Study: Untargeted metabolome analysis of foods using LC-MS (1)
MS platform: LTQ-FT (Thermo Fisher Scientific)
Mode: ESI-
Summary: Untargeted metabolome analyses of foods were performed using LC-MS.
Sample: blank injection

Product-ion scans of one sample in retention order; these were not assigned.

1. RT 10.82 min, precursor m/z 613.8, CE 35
m/z (Th) | 579.4 | 598.8 | 595.6 | 596.9 | 567.8 | 591.6 | 530.7 | 573.1 | 578.4 | 604.5 | 528.4 | 552.2 | 568.7 | 523.5
Int. | 1000 | 990 | 972 | 701 | 669 | 381 | 283 | 252 | 252 | 246 | 227 | 216 | 211 | 188

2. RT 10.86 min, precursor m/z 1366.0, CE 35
m/z (Th) | 1205.5
Int. | 1000

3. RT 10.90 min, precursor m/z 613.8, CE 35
m/z (Th) | 548.3 | 567.6 | 569.0 | 590.9 | 591.7 | 557.0
Int. | 1000 | 958 | 891 | 751 | 490 | 306

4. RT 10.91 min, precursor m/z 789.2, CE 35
m/z (Th) | 742.8 | 722.7 | 770.5 | 766.3
Int. | 1000 | 308 | 287 | 96

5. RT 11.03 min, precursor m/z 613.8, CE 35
m/z (Th) | 604.6 | 567.7 | 575.8 | 595.5 | 523.8 | 551.8 | 590.9 | 569.7 | 578.4 | 593.2 | 598.3 | 596.2 | 324.0
Int. | 1000 | 822 | 519 | 481 | 472 | 418 | 362 | 341 | 256 | 251 | 205 | 157 | 80

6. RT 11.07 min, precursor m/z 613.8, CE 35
m/z (Th) | 590.6 | 537.8 | 566.6 | 523.9 | 598.9 | 585.4 | 512.0 | 567.9 | 551.2
Int. | 1000 | 984 | 893 | 888 | 505 | 502 | 388 | 382 | 364

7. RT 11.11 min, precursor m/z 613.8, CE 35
m/z (Th) | 605.5 | 567.8 | 467.9 | 551.7 | 586.7 | 525.8 | 596.0 | 465.8
Int. | 1000 | 634 | 552 | 367 | 351 | 329 | 242 | 184

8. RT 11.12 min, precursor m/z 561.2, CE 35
m/z (Th) | 538.4 | 542.7 | 515.9 | 551.6 | 530.3 | 514.9 | 471.9 | 415.1 | 541.3 | 477.1 | 552.7 | 517.8 | 547.6 | 546.7
Int. | 1000 | 701 | 638 | 515 | 440 | 341 | 220 | 183 | 170 | 117 | 108 | 94 | 89 | 85

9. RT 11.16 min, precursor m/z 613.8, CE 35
m/z (Th) | 567.8 | 590.4 | 546.5 | 591.3 | 605.0 | 572.7 | 523.5 | 599.9 | 585.9 | 613.8 | 507.8
Int. | 1000 | 350 | 140 | 111 | 98 | 95 | 74 | 73 | 72 | 60 | 24

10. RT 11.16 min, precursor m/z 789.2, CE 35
m/z (Th) | 733.8 | 737.4 | 765.7 | 771.7 | 714.6 | 683.8
Int. | 1000 | 558 | 506 | 395 | 318 | 297

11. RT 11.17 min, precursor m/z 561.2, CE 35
m/z (Th) | 542.8 | 515.2 | 505.8 | 424.9 | 428.0 | 540.5 | 468.7 | 538.7 | 516.8 | 534.6 | 543.5 | 532.7 | 515.8 | 509.0
Int. | 1000 | 683 | 484 | 363 | 243 | 112 | 109 | 98 | 79 | 76 | 74 | 72 | 67 | 67

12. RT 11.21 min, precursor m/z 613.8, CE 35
m/z (Th) | 539.7 | 613.7 | 581.6 | 592.3 | 605.2 | 570.8 | 567.9 | 596.1 | 596.9 | 451.0 | 584.8 | 564.9 | 594.7 | 604.5
Int. | 1000 | 731 | 672 | 543 | 543 | 534 | 518 | 442 | 252 | 163 | 142 | 140 | 131 | 107

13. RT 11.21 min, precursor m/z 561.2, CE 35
m/z (Th) | 543.8 | 514.9 | 471.0 | 542.6 | 537.3 | 547.8 | 494.3 | 465.3 | 488.0 | 415.0 | 520.0 | 458.4
Int. | 1000 | 644 | 581 | 564 | 451 | 358 | 304 | 176 | 131 | 124 | 114 | 95

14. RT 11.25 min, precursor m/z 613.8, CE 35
m/z (Th) | 590.2 | 595.8 | 547.5 | 590.9 | 567.8 | 588.4 | 596.8 | 227.8 | 581.5 | 533.3 | 541.8 | 533.9
Int. | 1000 | 998 | 427 | 355 | 323 | 275 | 119 | 100 | 83 | 77 | 65 | 50

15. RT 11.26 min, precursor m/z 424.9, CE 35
m/z (Th) | 380.9 | 415.8 | 357.0 | 406.8 | 368.8 | 350.8 | 294.9 | 407.8 | 336.8 | 363.9
Int. | 1000 | 993 | 772 | 771 | 606 | 325 | 280 | 228 | 165 | 160

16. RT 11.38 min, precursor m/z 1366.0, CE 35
m/z (Th) | 1219.4 | 1105.8 | 1206.0
Int. | 1000 | 281 | 185

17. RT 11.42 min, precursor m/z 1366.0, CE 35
m/z (Th) | 1325.1 | 1251.6 | 1345.8 | 1145.2
Int. | 1000 | 723 | 459 | 374

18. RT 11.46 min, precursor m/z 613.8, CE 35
m/z (Th) | 590.8 | 570.2 | 595.1 | 573.2 | 568.4 | 529.1 | 566.8 | 586.0 | 423.9 | 584.1
Int. | 1000 | 655 | 530 | 446 | 303 | 163 | 143 | 104 | 75 | 73

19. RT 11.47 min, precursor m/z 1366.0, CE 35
m/z (Th) | 893.0 | 1353.1
Int. | 1000 | 218

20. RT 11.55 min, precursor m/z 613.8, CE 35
m/z (Th) | 590.8 | 534.6 | 567.8 | 611.6 | 586.3 | 524.1 | 551.9 | 614.0 | 595.6 | 521.9 | 570.0
Int. | 1000 | 913 | 776 | 709 | 527 | 430 | 417 | 345 | 278 | 216 | 170

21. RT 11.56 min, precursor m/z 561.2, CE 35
m/z (Th) | 516.0 | 542.6 | 514.9 | 533.1 | 498.0 | 544.1 | 486.8 | 559.5 | 499.9 | 552.1 | 538.4 | 493.8 | 449.7 | 516.9
Int. | 1000 | 901 | 806 | 789 | 691 | 606 | 462 | 453 | 300 | 278 | 210 | 200 | 194 | 184

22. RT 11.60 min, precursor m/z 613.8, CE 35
m/z (Th) | 583.0 | 601.7 | 605.7 | 590.9 | 595.8 | 527.6 | 604.5 | 567.7 | 245.1 | 342.8 | 553.5 | 551.8
Int. | 1000 | 771 | 759 | 632 | 626 | 582 | 357 | 347 | 179 | 149 | 133 | 87

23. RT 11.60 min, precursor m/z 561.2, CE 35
m/z (Th) | 551.9 | 516.7 | 515.9 | 432.0 | 233.0 | 514.9 | 534.6 | 538.3 | 486.9 | 471.8 | 472.8 | 561.3 | 543.6 | 541.1
Int. | 1000 | 773 | 660 | 606 | 481 | 397 | 376 | 313 | 304 | 212 | 201 | 130 | 129 | 119

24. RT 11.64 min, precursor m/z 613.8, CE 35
m/z (Th) | 590.4 | 567.8 | 604.6 | 529.1 | 595.9 | 596.6
Int. | 1000 | 434 | 169 | 84 | 72 | 51

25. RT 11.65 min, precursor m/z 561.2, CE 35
m/z (Th) | 538.2 | 542.9 | 514.9 | 516.2 | 473.1 | 546.9 | 440.9 | 552.3 | 434.1 | 472.0 | 452.7 | 547.7 | 543.9
Int. | 1000 | 687 | 448 | 332 | 247 | 137 | 130 | 127 | 117 | 97 | 54 | 47 | 26

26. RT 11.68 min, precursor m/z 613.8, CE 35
m/z (Th) | 340.4 | 581.1 | 553.7 | 523.9 | 467.7 | 586.6 | 567.8 | 604.9
Int. | 1000 | 561 | 460 | 255 | 221 | 188 | 176 | 109

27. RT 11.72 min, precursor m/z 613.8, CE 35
m/z (Th) | 567.5 | 591.1 | 596.3 | 581.3 | 595.1 | 547.6 | 604.3 | 545.7 | 606.7 | 576.7 | 523.9
Int. | 1000 | 573 | 476 | 474 | 409 | 201 | 160 | 115 | 109 | 81 | 50

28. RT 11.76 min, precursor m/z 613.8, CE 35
m/z (Th) | 582.0 | 571.8 | 567.9 | 590.2 | 606.9 | 590.8 | 595.7 | 539.5 | 573.9
Int. | 1000 | 679 | 587 | 554 | 370 | 140 | 106 | 88 | 68

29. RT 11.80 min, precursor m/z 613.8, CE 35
m/z (Th) | 590.2 | 595.8 | 526.0 | 527.4 | 470.2 | 595.1 | 568.2
Int. | 1000 | 909 | 326 | 309 | 148 | 87 | 64

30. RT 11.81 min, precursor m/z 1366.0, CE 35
m/z (Th) | 1205.8
Int. | 1000

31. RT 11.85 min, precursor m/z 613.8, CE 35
m/z (Th) | 595.7 | 590.2 | 605.1 | 592.7 | 552.7 | 569.1 | 582.8 | 591.7 | 539.8 | 538.7 | 569.9 | 566.8 | 567.9
Int. | 1000 | 999 | 985 | 984 | 417 | 405 | 354 | 340 | 314 | 270 | 186 | 139 | 91

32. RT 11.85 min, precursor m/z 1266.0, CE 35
m/z (Th) | 1105.9 | 1234.8
Int. | 1000 | 193

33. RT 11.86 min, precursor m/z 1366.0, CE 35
m/z (Th) | 1206.1
Int. | 1000

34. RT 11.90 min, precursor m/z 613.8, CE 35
m/z (Th) | 595.4 | 599.6 | 569.9 | 525.9 | 604.4 | 557.0 | 523.6 | 567.8 | 587.7 | 519.6 | 539.7 | 549.2
Int. | 1000 | 478 | 362 | 280 | 237 | 178 | 176 | 155 | 136 | 131 | 112 | 104

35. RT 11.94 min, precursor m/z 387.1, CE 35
m/z (Th) | 341.2 | 368.8 | 364.4 | 372.3 | 348.6
Int. | 1000 | 343 | 154 | 24 | 22

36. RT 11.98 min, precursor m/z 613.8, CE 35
m/z (Th) | 590.4 | 595.5 | 541.7 | 582.0 | 517.7 | 591.1 | 468.0
Int. | 1000 | 546 | 143 | 125 | 121 | 108 | 66

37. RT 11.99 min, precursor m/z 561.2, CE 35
m/z (Th) | 542.8 | 514.9 | 551.5 | 515.9 | 539.9 | 537.8 | 543.7 | 498.7 | 516.7 | 368.9 | 533.5
Int. | 1000 | 333 | 261 | 211 | 173 | 161 | 144 | 98 | 67 | 53 | 35

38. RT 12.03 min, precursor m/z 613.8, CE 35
m/z (Th) | 591.2 | 569.7 | 595.9 | 590.2 | 570.9 | 567.8 | 594.9
Int. | 1000 | 984 | 920 | 758 | 609 | 369 | 257

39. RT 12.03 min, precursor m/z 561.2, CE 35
m/z (Th) | 543.2 | 499.5 | 414.8 | 514.7 | 538.1 | 442.3 | 474.0 | 517.2 | 526.0 | 543.9 | 465.2
Int. | 1000 | 648 | 467 | 431 | 423 | 399 | 340 | 252 | 184 | 172 | 159

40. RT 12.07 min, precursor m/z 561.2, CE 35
m/z (Th) | 542.7 | 551.6 | 552.2 | 533.2 | 515.0 | 516.6 | 520.9 | 537.7 | 498.9 | 560.9 | 431.6 | 459.8 | 472.0 | 498.2
Int. | 1000 | 509 | 422 | 349 | 311 | 268 | 268 | 218 | 157 | 157 | 126 | 126 | 120 | 118

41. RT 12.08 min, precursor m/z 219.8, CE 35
m/z (Th) | 201.9 | 205.0 | 204.1 | 175.2 | 185.0 | 174.0 | 178.0 | 172.9 | 156.9 | 219.7 | 176.1
Int. | 1000 | 164 | 121 | 83 | 72 | 47 | 33 | 30 | 27 | 27 | 13

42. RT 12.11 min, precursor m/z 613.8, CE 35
m/z (Th) | 567.9 | 591.2 | 569.8 | 522.6 | 595.9 | 581.0 | 537.8 | 583.8 | 613.7 | 481.8
Int. | 1000 | 891 | 641 | 433 | 354 | 234 | 173 | 130 | 128 | 111

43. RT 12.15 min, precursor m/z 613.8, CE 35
m/z (Th) | 567.5 | 541.8 | 604.2 | 573.1 | 601.4 | 568.1 | 590.3 | 570.9 | 507.7 | 566.0 | 304.9
Int. | 1000 | 993 | 440 | 288 | 219 | 174 | 157 | 127 | 102 | 100 | 84

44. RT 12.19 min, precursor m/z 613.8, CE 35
m/z (Th) | 605.7 | 581.4 | 585.2 | 584.0 | 590.8 | 595.6 | 552.8 | 550.9 | 569.9 | 613.8 | 582.8 | 568.0 | 221.0 | 297.2
Int. | 1000 | 918 | 608 | 593 | 489 | 458 | 315 | 302 | 234 | 212 | 206 | 203 | 196 | 188

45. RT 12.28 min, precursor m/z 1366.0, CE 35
m/z (Th) | 1277.3
Int. | 1000

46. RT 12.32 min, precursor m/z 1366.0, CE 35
m/z (Th) | 1206.0
Int. | 1000

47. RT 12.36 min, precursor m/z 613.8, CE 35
m/z (Th) | 604.6 | 590.6 | 575.4 | 594.9 | 569.9 | 596.5 | 591.6 | 546.8 | 567.8 | 523.9 | 571.6 | 599.9 | 555.7 | 469.9
Int. | 1000 | 946 | 625 | 536 | 514 | 469 | 300 | 293 | 248 | 244 | 193 | 146 | 137 | 109

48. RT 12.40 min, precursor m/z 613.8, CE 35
m/z (Th) | 595.7 | 569.8 | 556.0 | 591.0 | 582.2 | 583.1 | 568.0 | 572.6 | 521.5 | 596.8 | 547.0
Int. | 1000 | 594 | 583 | 570 | 545 | 490 | 239 | 215 | 192 | 144 | 132

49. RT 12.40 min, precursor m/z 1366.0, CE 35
m/z (Th) | 1347.9
Int. | 1000

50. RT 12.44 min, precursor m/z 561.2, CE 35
m/z (Th) | 544.0 | 514.8 | 518.0 | 552.8 | 543.3 | 561.5 | 486.6 | 499.7 | 538.1 | 414.4 | 426.9 | 532.0 | 516.9 | 515.9
Int. | 1000 | 864 | 689 | 641 | 564 | 523 | 482 | 414 | 401 | 369 | 279 | 200 | 163 | 151

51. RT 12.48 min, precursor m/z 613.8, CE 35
m/z (Th) | 605.3 | 514.4 | 567.5 | 581.4 | 568.4 | 529.9 | 590.8 | 569.6 | 604.5 | 525.1 | 552.0
Int. | 1000 | 710 | 630 | 629 | 618 | 483 | 462 | 397 | 389 | 350 | 342

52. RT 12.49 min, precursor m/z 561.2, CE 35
m/z (Th) | 514.9 | 527.9 | 498.6 | 537.9 | 544.2 | 459.3 | 500.0 | 552.4 | 525.0 | 530.9 | 451.8 | 542.8 | 517.0 | 515.7
Int. | 1000 | 773 | 725 | 498 | 412 | 374 | 362 | 316 | 234 | 212 | 170 | 137 | 134 | 114

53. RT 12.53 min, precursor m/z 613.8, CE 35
m/z (Th) | 604.4 | 569.8 | 595.6 | 601.3 | 571.2 | 590.8 | 596.8 | 567.9 | 308.1 | 399.2 | 599.9 | 592.9 | 585.7 | 552.0
Int. | 1000 | 755 | 736 | 644 | 625 | 305 | 247 | 237 | 214 | 182 | 127 | 125 | 109 | 88

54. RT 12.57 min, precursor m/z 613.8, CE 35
m/z (Th) | 590.2 | 546.6 | 595.8 | 568.4 | 576.0 | 591.1 | 563.3 | 606.8 | 570.9 | 467.9
Int. | 1000 | 468 | 363 | 197 | 187 | 153 | 112 | 66 | 56 | 54

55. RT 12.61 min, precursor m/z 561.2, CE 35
m/z (Th) | 543.8 | 542.8 | 432.0 | 537.6 | 514.9 | 415.0 | 515.8 | 551.7 | 539.0 | 532.8 | 545.7 | 464.8 | 498.9
Int. | 1000 | 470 | 295 | 287 | 280 | 253 | 214 | 146 | 126 | 108 | 71 | 52 | 43

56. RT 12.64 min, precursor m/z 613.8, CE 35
m/z (Th) | 591.3 | 590.3 | 581.3 | 595.7 | 511.6 | 594.3 | 533.6 | 468.0 | 551.6 | 581.9 | 524.8 | 570.0 | 241.9 | 578.0
Int. | 1000 | 362 | 300 | 294 | 197 | 130 | 110 | 103 | 97 | 88 | 72 | 67 | 66 | 58

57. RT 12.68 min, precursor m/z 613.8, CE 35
m/z (Th) | 595.7 | 552.0 | 512.1 | 568.4 | 546.5 | 596.9 | 567.0 | 604.9 | 575.3
Int. | 1000 | 983 | 775 | 675 | 440 | 368 | 353 | 150 | 103

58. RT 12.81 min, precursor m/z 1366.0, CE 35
m/z (Th) | 1347.7 | 1204.4 | 1052.7
Int. | 1000 | 341 | 144

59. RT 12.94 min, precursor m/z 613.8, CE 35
m/z (Th) | 590.3 | 605.9 | 595.6 | 568.1 | 581.2 | 468.1 | 538.9 | 596.9 | 568.8 | 561.9
Int. | 1000 | 645 | 562 | 333 | 174 | 161 | 121 | 112 | 81 | 81

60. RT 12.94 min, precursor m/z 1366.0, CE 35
m/z (Th) | 992.4
Int. | 1000
